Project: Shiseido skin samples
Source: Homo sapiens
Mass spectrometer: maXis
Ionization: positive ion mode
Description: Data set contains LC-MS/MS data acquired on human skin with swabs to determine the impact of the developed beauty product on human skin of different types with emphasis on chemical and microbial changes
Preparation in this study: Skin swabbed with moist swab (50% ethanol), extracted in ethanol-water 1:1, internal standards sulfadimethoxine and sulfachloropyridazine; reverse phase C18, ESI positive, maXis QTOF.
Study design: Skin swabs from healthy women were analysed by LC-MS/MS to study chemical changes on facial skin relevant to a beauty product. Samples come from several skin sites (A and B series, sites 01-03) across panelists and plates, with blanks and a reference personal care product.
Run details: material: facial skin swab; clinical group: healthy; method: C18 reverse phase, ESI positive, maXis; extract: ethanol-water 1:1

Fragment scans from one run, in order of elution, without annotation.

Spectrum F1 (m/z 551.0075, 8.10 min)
{537.006, 100} / {541.512, 43} / {397.936, 39} / {538.012, 37} / {471.994, 35} / {510.989, 34} / {312.295, 33} / {160.118, 30} / {307.979, 29} / {133.062, 29} /
{451.942, 29} / {384.729, 28} / {480.995, 26} / {506.312, 26} / {537.456, 26} / {536.967, 24} / {367.158, 23} / {190.082, 23} / {549.412, 21} / {299.927, 18} /
{356.853, 18} / {522.674, 18} / {536.670, 17} / {339.945, 16} / {527.420, 15} / {348.862, 14} / {292.021, 14} / {539.057, 11}

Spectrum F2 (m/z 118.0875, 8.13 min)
{118.085, 100} / {118.062, 22}

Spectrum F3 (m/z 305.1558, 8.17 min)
{305.156, 100} / {285.279, 20} / {286.295, 15} / {288.862, 15} / {199.068, 11} / {303.272, 8} / {303.138, 6} / {286.267, 5}

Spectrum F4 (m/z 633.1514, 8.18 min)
{633.155, 100} / {162.903, 44} / {494.359, 43} / {97.064, 40} / {274.183, 38} / {297.200, 37} / {423.444, 32} / {631.443, 29} / {286.160, 28} / {309.278, 28} /
{360.859, 28} / {236.161, 25} / {482.697, 23} / {630.991, 21} / {384.736, 20} / {608.947, 20} / {630.516, 18} / {590.199, 15} / {622.590, 14} / {631.513, 13} /
{629.447, 12}

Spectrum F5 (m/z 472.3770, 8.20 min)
{472.377, 100} / {196.131, 24} / {454.366, 9} / {224.161, 7} / {109.097, 6} / {147.113, 5} / {236.166, 4} / {320.248, 4} / {237.164, 4} / {337.098, 4} /
{149.125, 4} / {198.142, 3} / {415.729, 3} / {205.158, 3} / {198.791, 2} / {371.220, 2} / {284.821, 2} / {314.056, 1} / {198.877, 1}

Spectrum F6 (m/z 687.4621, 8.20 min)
{687.466, 100} / {685.487, 25} / {309.278, 13} / {654.649, 11} / {310.278, 11} / {213.116, 10} / {375.201, 9} / {391.256, 9} / {456.339, 8} / {685.944, 7} /
{234.799, 7} / {668.540, 6} / {359.282, 6} / {473.269, 6} / {229.092, 6} / {348.769, 6} / {614.697, 5} / {649.604, 5} / {373.855, 5} / {494.350, 5} /
{629.470, 5} / {685.595, 5} / {337.248, 5} / {607.310, 5} / {335.214, 4} / {685.402, 4} / {684.551, 4} / {633.757, 4}

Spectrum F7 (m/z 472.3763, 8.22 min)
{472.379, 100} / {224.162, 18} / {243.193, 16} / {284.817, 14} / {157.083, 13} / {454.364, 11} / {155.013, 11} / {236.173, 11} / {180.919, 10} / {216.110, 10} /
{469.313, 10} / {337.253, 10} / {89.063, 9} / {425.962, 9} / {275.183, 9} / {308.822, 8} / {336.257, 7} / {470.369, 7} / {196.129, 6} / {170.889, 6} /
{453.362, 4} / {455.360, 4} / {185.826, 2}

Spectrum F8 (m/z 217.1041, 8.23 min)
{80.947, 100} / {169.955, 98} / {158.117, 59}

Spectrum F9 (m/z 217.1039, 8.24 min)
{217.105, 100} / {131.567, 3}

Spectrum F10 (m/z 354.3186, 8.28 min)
{354.314, 100} / {331.294, 47} / {332.302, 31} / {145.106, 29} / {226.951, 27} / {131.083, 20} / {317.209, 16} / {349.310, 16} / {209.133, 15} / {167.036, 14} /
{332.884, 14} / {303.270, 13} / {251.131, 13} / {310.325, 12} / {285.840, 11} / {127.100, 9} / {291.350, 8} / {288.970, 4} / {144.978, 4} / {313.261, 4}

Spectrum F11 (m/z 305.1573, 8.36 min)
{305.159, 100} / {185.891, 9} / {279.906, 7} / {283.893, 6} / {247.136, 5}

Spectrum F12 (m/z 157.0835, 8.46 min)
{157.082, 100} / {133.982, 19} / {138.989, 18}

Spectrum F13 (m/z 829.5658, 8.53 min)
{661.411, 100} / {619.399, 49} / {827.559, 21} / {360.782, 19} / {523.274, 18} / {663.411, 18} / {505.335, 17} / {790.437, 16} / {200.866, 15} / {299.137, 15} /
{804.255, 14} / {601.446, 14} / {284.261, 14} / {827.452, 14} / {213.110, 13} / {273.203, 13} / {612.409, 13} / {826.288, 13} / {712.523, 12} / {125.096, 12} /
{348.775, 12} / {418.235, 12} / {531.413, 12} / {560.395, 12} / {602.397, 11} / {678.588, 11} / {671.482, 11} / {825.604, 11}

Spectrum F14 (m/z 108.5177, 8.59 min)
{84.061, 100} / {99.512, 94}

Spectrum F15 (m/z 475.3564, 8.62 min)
{475.353, 100} / {473.347, 50} / {119.082, 42} / {310.810, 34} / {338.841, 33} / {372.957, 29} / {210.185, 24} / {293.209, 23} / {305.838, 23} / {473.305, 22} /
{438.767, 22} / {473.231, 17} / {346.779, 12} / {471.017, 10} / {433.290, 8} / {141.878, 8} / {433.423, 8}

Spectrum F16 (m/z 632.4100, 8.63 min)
{632.411, 100} / {227.199, 65} / {296.863, 22} / {309.274, 22} / {514.830, 22} / {228.199, 20} / {564.431, 20} / {335.184, 20} / {509.399, 18} / {132.103, 17} /
{322.829, 17} / {555.425, 17} / {629.477, 17} / {502.670, 16} / {225.112, 16} / {455.787, 14} / {556.417, 13} / {239.111, 13} / {464.905, 12} / {534.635, 10} /
{605.334, 10} / {413.298, 8} / {351.686, 5} / {80.045, 5} / {588.975, 4} / {629.723, 3}

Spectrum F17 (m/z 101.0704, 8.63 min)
{101.070, 100}

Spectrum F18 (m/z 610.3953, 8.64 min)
{610.395, 100} / {227.202, 38} / {607.917, 13} / {97.105, 6} / {228.203, 6} / {608.429, 5} / {227.281, 5} / {279.196, 4} / {331.136, 4} / {229.207, 4} /
{383.183, 4} / {468.953, 4} / {505.543, 4} / {334.200, 3} / {355.251, 3} / {359.778, 3} / {395.369, 3} / {604.456, 3} / {284.810, 3} / {550.672, 3} /
{474.822, 3} / {226.956, 3} / {594.848, 3} / {454.918, 2} / {272.229, 2} / {376.431, 2} / {575.478, 2} / {607.472, 2}

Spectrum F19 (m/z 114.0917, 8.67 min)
{114.090, 100}

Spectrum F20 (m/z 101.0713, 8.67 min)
{101.072, 100}

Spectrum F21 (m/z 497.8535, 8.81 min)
{284.814, 100} / {251.183, 62} / {279.001, 55} / {478.294, 54} / {208.916, 50} / {422.248, 44} / {346.778, 42} / {326.090, 41} / {365.168, 37} / {262.147, 36} /
{375.978, 36} / {454.138, 31} / {480.303, 21} / {302.822, 14} / {380.767, 12} / {459.192, 11}

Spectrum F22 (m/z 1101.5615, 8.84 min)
{933.648, 100} / {934.660, 94} / {890.628, 39} / {935.653, 38} / {361.294, 21} / {889.638, 21} / {946.252, 21} / {816.508, 19} / {890.238, 18} / {936.635, 18} /
{780.003, 17} / {525.912, 16} / {988.792, 15} / {883.385, 15} / {884.837, 13} / {1101.556, 13} / {572.444, 12} / {735.497, 12} / {184.885, 12} / {935.590, 12} /
{258.823, 11} / {1094.191, 11} / {1099.193, 11} / {503.990, 11} / {546.641, 10} / {407.314, 10} / {933.549, 9} / {1097.540, 9}

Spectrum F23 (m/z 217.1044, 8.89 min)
{217.103, 100} / {90.983, 16} / {168.932, 15} / {177.073, 4}

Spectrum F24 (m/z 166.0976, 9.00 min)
{166.100, 100} / {124.085, 86} / {125.081, 35} / {83.060, 26}

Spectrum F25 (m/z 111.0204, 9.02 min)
{110.074, 100} / {111.070, 44} / {110.096, 29} / {111.093, 28}

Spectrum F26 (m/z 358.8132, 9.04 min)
{190.899, 100} / {208.912, 74} / {163.075, 47} / {161.024, 40} / {321.262, 39} / {338.983, 35} / {245.224, 34} / {165.059, 33} / {357.177, 28} / {90.059, 26} /
{232.069, 24} / {296.966, 8} / {191.813, 8}

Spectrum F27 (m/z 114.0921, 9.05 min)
{114.092, 100} / {86.061, 13}

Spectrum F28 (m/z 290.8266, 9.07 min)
{289.124, 100} / {289.168, 22} / {80.951, 18} / {289.193, 13} / {235.127, 12} / {98.858, 4}

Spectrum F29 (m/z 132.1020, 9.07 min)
{132.099, 100} / {86.100, 37} / {115.967, 30} / {97.954, 24} / {125.078, 12}

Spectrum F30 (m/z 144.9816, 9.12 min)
{121.967, 100} / {144.981, 88} / {103.955, 24}

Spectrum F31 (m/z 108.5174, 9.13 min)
{108.051, 100} / {108.518, 84} / {107.963, 77}

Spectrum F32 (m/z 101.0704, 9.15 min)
{101.073, 100} / {82.938, 10}

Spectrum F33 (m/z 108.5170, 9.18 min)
{108.517, 100}

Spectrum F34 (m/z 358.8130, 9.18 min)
{190.900, 100} / {191.903, 79} / {357.258, 74} / {126.057, 37} / {289.126, 31} / {305.083, 30} / {208.946, 27} / {208.922, 27} / {226.916, 26} / {223.886, 22} /
{337.148, 21} / {292.022, 21} / {339.160, 19} / {302.244, 15} / {313.207, 13} / {338.820, 12} / {191.144, 8}

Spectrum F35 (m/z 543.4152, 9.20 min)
{226.097, 100} / {349.246, 81} / {526.022, 74} / {506.502, 70} / {233.118, 69} / {240.917, 63} / {374.884, 63} / {541.210, 50} / {284.291, 49} / {499.808, 45} /
{531.784, 18}

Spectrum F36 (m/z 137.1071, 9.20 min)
{137.109, 100} / {91.057, 4}

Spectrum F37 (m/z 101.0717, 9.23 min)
{101.071, 100}

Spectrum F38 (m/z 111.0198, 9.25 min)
{88.003, 100}

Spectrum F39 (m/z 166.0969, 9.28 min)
{166.098, 100} / {124.086, 15}

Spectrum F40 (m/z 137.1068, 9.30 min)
{137.108, 100} / {80.949, 32}

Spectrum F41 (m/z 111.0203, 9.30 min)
{95.023, 100}

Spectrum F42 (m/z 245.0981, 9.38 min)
{245.102, 100} / {171.071, 11} / {204.074, 10} / {132.992, 8} / {226.178, 7} / {243.119, 6} / {167.832, 2}

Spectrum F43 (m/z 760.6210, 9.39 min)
{760.618, 100} / {737.481, 53} / {376.279, 50} / {115.066, 47} / {387.240, 40} / {622.382, 40} / {508.976, 36} / {736.948, 35} / {710.478, 35} / {684.090, 35} /
{402.343, 32} / {422.228, 32} / {170.119, 31} / {751.498, 30} / {317.062, 28} / {690.805, 28} / {401.223, 26} / {455.306, 25} / {147.120, 25} / {291.225, 25} /
{538.018, 25} / {445.369, 24} / {403.337, 24} / {756.904, 23} / {304.261, 22} / {594.844, 22} / {559.558, 22} / {579.395, 22}

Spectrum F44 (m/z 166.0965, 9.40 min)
{125.087, 100} / {83.061, 98} / {124.090, 92} / {111.092, 82} / {86.061, 65}

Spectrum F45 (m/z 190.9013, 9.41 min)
{190.901, 100} / {103.139, 16} / {164.861, 5}

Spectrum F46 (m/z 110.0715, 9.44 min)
{110.074, 100} / {109.075, 27}

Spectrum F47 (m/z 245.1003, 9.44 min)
{245.100, 100} / {124.089, 27} / {93.070, 21} / {189.113, 17} / {203.103, 12}

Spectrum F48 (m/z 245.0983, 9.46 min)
{245.095, 100} / {203.090, 20} / {215.121, 10}

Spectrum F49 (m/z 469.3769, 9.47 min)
{469.380, 100} / {80.949, 26} / {452.773, 24} / {453.295, 22} / {466.848, 21} / {287.174, 20} / {336.109, 18} / {440.082, 18} / {372.987, 15} / {301.167, 14} /
{467.268, 14} / {467.236, 13} / {186.894, 12} / {310.223, 11}

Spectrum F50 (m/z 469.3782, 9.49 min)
{469.377, 100} / {407.334, 16} / {148.983, 13} / {317.675, 13} / {399.791, 13} / {218.928, 13} / {284.825, 10} / {304.083, 9} / {298.988, 8} / {450.955, 8} /
{459.842, 6} / {318.142, 4}

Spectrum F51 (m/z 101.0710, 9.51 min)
{101.070, 100} / {101.092, 11} / {101.372, 7} / {101.256, 4}
